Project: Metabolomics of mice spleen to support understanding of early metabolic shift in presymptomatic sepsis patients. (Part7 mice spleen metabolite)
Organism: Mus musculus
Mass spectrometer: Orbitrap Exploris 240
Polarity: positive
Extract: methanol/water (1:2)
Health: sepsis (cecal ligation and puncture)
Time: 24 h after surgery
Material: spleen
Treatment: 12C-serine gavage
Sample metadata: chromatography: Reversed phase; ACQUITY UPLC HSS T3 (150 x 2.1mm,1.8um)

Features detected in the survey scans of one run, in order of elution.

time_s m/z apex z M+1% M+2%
335 819.646 2.3e5 - - -
336 969.808 1.4e6 - - -
336 364.209 1.3e6 3 50 -
336 968.805 1.2e6 - - -
336 646.540 1.2e6 - - -
336 646.373 1.2e6 3 90 -
336 786.229 8.8e5 1 15 -
336 786.430 8.5e5 - - -
336 786.631 7.4e5 - - -
336 780.042 6.7e5 - - -
336 779.843 6.1e5 - - -
336 778.249 5.8e5 - - -
336 778.449 5.7e5 - - -
336 780.243 5.6e5 - - -
336 452.740 5.4e5 2 44 -
336 646.874 4.8e5 - - -
336 778.651 4.3e5 - - -
336 778.048 3.1e5 - - -
336 778.851 2.8e5 - - -
336 779.642 2.7e5 1 60 -
336 787.031 2.5e5 - - -
336 972.810 2.0e5 - - -
336 86.139 2.0e5 - - -
336 783.036 1.7e5 - - -
336 730.836 1.7e5 - - -
337 509.306 1.3e6 1 21 -
337 424.230 8.0e5 2 50 -
337 393.733 6.8e5 - - -
337 646.206 6.5e5 - - -
337 786.830 4.2e5 - - -
337 780.444 3.4e5 - - -
337 655.526 3.4e5 - - -
337 562.315 3.3e5 - - -
337 304.150 2.3e5 - - -
337 974.550 2.0e5 - - -
337 602.387 2.0e5 - - -
337 417.246 2.0e5 - - -
337 730.636 1.9e5 - - -
337 972.559 1.9e5 2 102 -
337 213.160 6.1e5 - - -
337 630.009 5.5e5 3 65 -
337 222.149 2.5e5 - - -
337 418.230 2.2e5 - - -
337 382.163 1.7e5 - - -
338 801.251 1.6e6 - - -
338 801.051 1.6e6 1 12 -
338 801.452 1.3e6 - - -
338 801.652 7.9e5 - - -
338 283.129 7.8e5 - - -
338 485.359 5.9e5 - - -
338 318.166 5.2e5 - - -
338 800.851 5.2e5 1 76 -
338 804.056 3.9e5 - - -
338 803.854 3.0e5 - - -
338 749.183 3.0e5 - - -
338 804.255 2.1e5 - - -
338 749.433 2.0e5 - - -
338 242.150 2.0e5 - - -
339 496.256 1.8e6 2 55 -
339 786.048 1.3e6 - - -
339 785.246 1.1e6 1 50 -
339 671.135 8.1e5 - - -
339 384.685 7.7e5 2 29 -
339 670.884 5.0e5 2 105 -
339 442.199 5.0e5 - - -
339 290.171 4.6e5 - - -
339 654.874 3.7e5 - - -
339 316.212 3.6e5 - - -
339 321.099 3.2e5 - - -
339 671.636 3.1e5 - - -
339 685.391 2.9e5 - - -
339 667.711 2.8e5 3 90 -
339 157.133 2.7e5 - - -
339 788.250 2.4e5 - - -
339 788.650 2.3e5 - - -
339 796.229 2.2e5 - - -
339 518.031 2.2e5 - - -
339 788.451 2.0e5 - - -
339 312.153 1.8e5 - - -
339 796.630 1.8e5 - - -
339 685.140 1.8e5 2 107 -
339 796.029 1.7e5 - - -
339 790.043 1.7e5 - - -
339 275.100 1.8e6 1 12 -
339 295.129 1.6e6 1 14 -
339 136.076 1.1e6 - - -
339 320.182 9.2e5 - - -
339 688.894 7.2e5 2 48 -
339 688.644 5.5e5 2 107 -
339 342.164 5.1e5 - - -
339 399.266 4.5e5 2 38 -
339 291.074 3.7e5 - - -
339 475.288 3.6e5 - - -
339 654.707 3.0e5 3 96 -
339 236.092 2.9e5 - - -
339 347.177 2.5e5 - - -
339 720.004 1.8e5 - - -
339 850.498 1.8e5 - - -
339 654.539 1.8e5 - - -
340 302.196 1.1e6 - - -
340 331.234 6.9e5 - - -
340 324.192 3.4e5 - - -
340 542.837 3.0e5 2 68 -
340 384.722 2.9e5 - - -
340 850.246 2.0e5 2 130 -
341 409.208 1.0e6 1 23 -
341 89.060 8.6e5 - - -
341 133.086 7.1e5 - - -
341 286.176 6.0e5 - - -
341 217.105 4.6e5 - - -
341 519.535 3.6e5 - - -
341 319.140 3.3e5 - - -
341 306.179 3.0e5 - - -
341 177.112 2.8e5 - - -
341 519.284 2.7e5 2 91 -
341 710.016 2.2e5 - - -
341 345.212 2.0e5 - - -
341 379.209 1.7e5 - - -
341 241.116 1.1e6 - - -
341 359.240 9.0e5 - - -
341 536.804 7.1e5 2 61 -
341 132.102 5.7e5 - - -
341 401.287 5.4e5 - - -
341 201.123 4.3e5 - - -
341 173.128 4.1e5 - - -
341 317.210 2.6e5 - - -
341 762.838 2.3e5 - - -
341 189.123 2.1e5 - - -
341 319.059 2.1e5 - - -
341 382.245 2.0e5 - - -
341 479.500 1.8e5 - - -
341 357.213 1.7e5 - - -
341 358.205 1.7e5 3 71 -
342 947.549 1.7e6 1 10 -
342 947.298 1.7e6 2 85 -
342 324.155 1.6e6 1 17 -
342 292.133 1.4e6 1 14 -
342 947.047 9.0e5 1 76 -
342 632.035 5.9e5 - - -
342 496.628 5.8e5 3 76 -
342 631.868 5.5e5 2 39 -
342 269.653 5.2e5 - - -
342 346.137 4.0e5 - - -
342 768.824 3.4e5 - - -
342 760.843 3.0e5 - - -
342 769.023 3.0e5 - - -
342 762.637 3.0e5 - - -
342 769.224 2.7e5 - - -
342 538.299 2.6e5 1 37 -
342 632.202 2.6e5 - - -
342 401.240 2.5e5 - - -
342 761.044 2.4e5 - - -
342 351.166 2.2e5 - - -
342 591.996 2.2e5 - - -
342 761.244 1.9e5 - - -
342 769.425 1.9e5 - - -
342 84.250 1.8e5 - - -
342 631.701 1.8e5 - - -
343 762.436 3.2e5 - - -
343 345.250 3.0e5 - - -
343 418.907 2.9e5 3 60 -
343 495.741 2.0e5 - - -
343 318.202 8.7e5 - - -
343 233.150 8.2e5 - - -
343 853.154 1.8e5 3 117 -
344 778.450 1.6e6 - - -
344 778.249 1.5e6 - - -
344 72.081 1.3e6 - - -
344 778.651 1.2e6 - - -
344 225.121 1.1e6 - - -
344 778.049 8.4e5 1 37 -
344 783.845 7.8e5 - - -
344 778.853 7.1e5 - - -
344 104.071 5.1e5 - - -
344 972.559 4.3e5 2 63 -
344 972.812 4.2e5 - - -
344 784.246 4.0e5 - - -
344 562.315 3.8e5 2 57 -
344 648.877 3.5e5 - - -
344 648.709 3.1e5 3 69 -
344 640.368 2.3e5 - - -
345 340.198 1.6e6 1 15 -
345 768.240 1.5e6 - - -
345 768.040 1.3e6 - - -
345 960.048 1.2e6 - - -
345 959.798 1.2e6 2 74 -
345 768.441 1.1e6 - - -
345 654.028 1.0e6 3 115 -
345 783.644 7.9e5 - - -
345 784.045 7.6e5 - - -
345 767.839 6.7e5 1 52 -
345 768.641 6.3e5 - - -
345 268.127 5.5e5 - - -
345 960.550 5.5e5 - - -
345 229.118 5.4e5 - - -
345 959.548 4.8e5 - - -
345 317.161 4.4e5 - - -
345 630.350 3.9e5 3 98 -
345 783.444 3.8e5 1 47 -
345 652.709 3.7e5 3 115 -
345 617.650 2.9e5 3 72 -
345 373.281 2.5e5 - - -
345 228.134 2.5e5 - - -
345 450.261 2.3e5 - - -
345 789.035 2.2e5 - - -
345 352.198 2.1e5 - - -
345 973.313 1.7e5 - - -
345 972.310 1.7e5 - - -
345 789.237 1.7e5 - - -
345 786.647 1.7e5 - - -
345 607.326 1.7e6 3 98 -
345 442.267 1.6e6 2 57 -
345 442.518 1.5e6 2 27 -
345 286.176 1.1e6 - - -
345 883.527 8.0e5 2 99 -
345 65.484 7.2e5 - - -
345 606.991 7.0e5 - - -
345 65.522 6.9e5 - - -
345 384.772 6.2e5 2 40 -
345 810.442 3.8e5 - - -
345 485.235 3.7e5 - - -
345 308.158 2.1e5 - - -
345 614.318 2.1e5 3 154 -
345 456.762 1.7e5 - - -
346 596.681 8.9e5 3 95 -
346 788.249 8.7e5 - - -
346 804.255 8.5e5 - - -
346 804.055 7.7e5 - - -
346 666.717 7.4e5 - - -
346 788.450 6.0e5 - - -
346 582.299 6.0e5 1 38 -
346 666.551 5.6e5 3 96 -
346 803.854 5.3e5 - - -
346 162.076 5.2e5 - - -
346 788.650 4.8e5 - - -
346 275.124 4.4e5 - - -
346 804.456 4.2e5 - - -
346 810.643 3.8e5 - - -
346 666.384 3.5e5 - - -
346 810.843 3.5e5 - - -
346 802.864 3.4e5 - - -
346 455.747 3.3e5 2 45 -
346 495.267 3.3e5 - - -
346 788.048 3.2e5 - - -
346 300.202 3.0e5 - - -
346 804.656 2.6e5 - - -
346 469.793 2.5e5 - - -
346 811.044 2.5e5 - - -
346 667.051 2.4e5 - - -
346 88.874 2.2e5 - - -
346 810.242 2.2e5 - - -
346 647.836 2.1e5 - - -
346 466.751 1.8e5 - - -
346 361.205 1.7e5 - - -
347 281.150 1.1e6 - - -
347 788.852 2.7e5 - - -
347 283.126 2.0e5 - - -
347 311.124 1.9e5 - - -
347 595.325 1.1e6 2 53 -
347 412.219 5.4e5 - - -
347 567.293 3.3e5 2 74 -
347 393.225 2.7e5 - - -
347 401.287 2.6e5 - - -
347 360.213 2.3e5 - - -
348 243.134 1.7e6 1 12 -
348 242.150 1.4e6 - - -
348 259.105 1.0e6 - - -
348 282.142 5.5e5 - - -
348 242.100 4.6e5 - - -
348 373.208 2.5e5 - - -
348 410.725 2.2e5 - - -
348 487.275 2.1e5 - - -
348 290.171 1.9e5 - - -
349 404.229 4.6e5 1 24 -
349 373.256 4.2e5 - - -
349 269.160 4.1e5 - - -
349 333.156 3.7e5 - - -
349 473.240 3.1e5 - - -
349 530.294 2.4e5 - - -
349 249.127 1.8e6 1 11 -
349 136.076 1.1e6 - - -
349 218.079 8.6e5 - - -
349 460.751 7.3e5 2 40 -
349 137.060 6.7e5 - - -
349 636.337 5.2e5 3 71 -
349 464.275 4.9e5 - - -
349 464.025 4.8e5 - - -
349 379.197 2.5e5 - - -
349 357.747 2.1e5 - - -
349 625.692 2.0e5 - - -
349 927.545 1.8e5 - - -
349 331.198 1.7e5 - - -
349 384.115 1.7e5 - - -
350 265.122 1.5e6 - - -
350 404.193 7.6e5 - - -
350 400.198 5.6e5 1 27 -
350 206.139 3.7e5 - - -
350 696.715 3.2e5 3 98 -
350 460.026 2.8e5 - - -
350 288.192 2.6e5 - - -
350 221.170 2.0e5 - - -
350 414.253 1.8e5 - - -
351 431.219 1.9e6 2 44 -
351 782.252 1.7e6 1 10 -
351 782.653 1.5e6 - - -
351 782.052 8.4e5 1 47 -
351 782.854 8.1e5 - - -
351 297.144 6.7e5 - - -
351 143.118 6.4e5 - - -
351 468.275 5.0e5 2 54 -
351 705.392 3.5e5 3 108 -
351 211.105 3.1e5 - - -
351 460.277 2.6e5 - - -
351 652.212 2.2e5 - - -
351 666.115 2.1e5 - - -
351 793.236 2.0e5 - - -
351 652.855 1.9e5 - - -
351 785.255 1.9e5 - - -
351 171.113 1.8e5 - - -
351 247.129 8.6e5 - - -
351 245.090 5.1e5 - - -
351 802.260 3.7e5 - - -
351 886.844 3.2e5 3 146 -
351 526.964 2.7e5 3 68 -
351 861.431 2.2e5 - - -
351 546.289 2.0e5 - - -
351 300.155 1.9e5 - - -
351 665.636 1.7e5 - - -
352 185.128 1.4e6 1 11 -
352 802.662 8.8e5 - - -
352 802.862 6.5e5 - - -
352 303.064 6.1e5 - - -
352 802.461 5.7e5 - - -
352 204.136 4.9e5 - - -
352 853.162 4.0e5 3 116 -
352 241.095 3.9e5 - - -
352 104.071 3.6e5 - - -
352 320.164 3.5e5 - - -
352 803.063 3.4e5 - - -
352 308.158 2.2e5 - - -
352 640.374 1.7e5 - - -
353 642.043 1.3e6 3 110 -
353 274.176 6.3e5 - - -
353 401.287 2.5e5 - - -
353 737.398 1.8e5 - - -
353 296.158 1.7e5 - - -
353 255.131 7.7e5 - - -
353 502.257 6.7e5 2 46 -
353 531.775 3.5e5 - - -
353 215.139 2.7e5 - - -
353 585.852 1.8e5 - - -
354 306.145 6.5e5 - - -
354 384.772 6.0e5 2 51 -
354 381.211 4.3e5 - - -
355 424.699 1.2e6 2 48 -
355 547.809 6.7e5 2 56 -
355 333.192 4.1e5 1 19 -
355 544.322 3.5e5 2 55 -
355 550.116 2.2e5 - - -
355 326.169 1.7e5 - - -
355 792.048 1.8e6 - - -
355 660.376 1.5e6 - - -
355 660.208 1.4e6 3 86 -
355 792.449 1.4e6 - - -
355 791.848 7.8e5 1 57 -
355 792.650 7.8e5 - - -
355 253.128 6.6e5 - - -
355 660.710 6.4e5 - - -
355 281.099 6.3e5 - - -
355 660.042 6.2e5 1 26 -
355 734.743 6.0e5 3 123 -
355 594.026 5.6e5 3 115 -
355 730.386 5.6e5 3 101 -
355 269.160 3.5e5 - - -
355 320.124 3.2e5 - - -
355 527.780 3.1e5 2 48 -
355 318.202 2.1e5 - - -
355 803.030 1.9e5 - - -
355 270.155 1.7e5 - - -
356 373.281 1.5e6 1 19 -
356 662.712 3.7e5 - - -
356 794.852 3.6e5 - - -
356 795.052 3.6e5 - - -
356 330.179 3.5e5 - - -
356 795.253 3.3e5 - - -
356 662.544 3.0e5 3 102 -
356 393.266 2.8e5 2 44 -
356 457.295 2.6e5 - - -
356 436.237 2.5e5 2 36 -
356 304.187 2.4e5 - - -
356 258.170 2.4e5 - - -
356 474.267 2.3e5 2 36 -
356 662.377 1.8e5 - - -
356 794.651 1.7e5 - - -
357 439.224 6.8e5 2 47 -
357 304.150 6.8e5 - - -
357 276.181 6.2e5 - - -
357 466.273 6.1e5 2 47 -
357 159.102 3.6e5 - - -
357 345.145 2.9e5 - - -
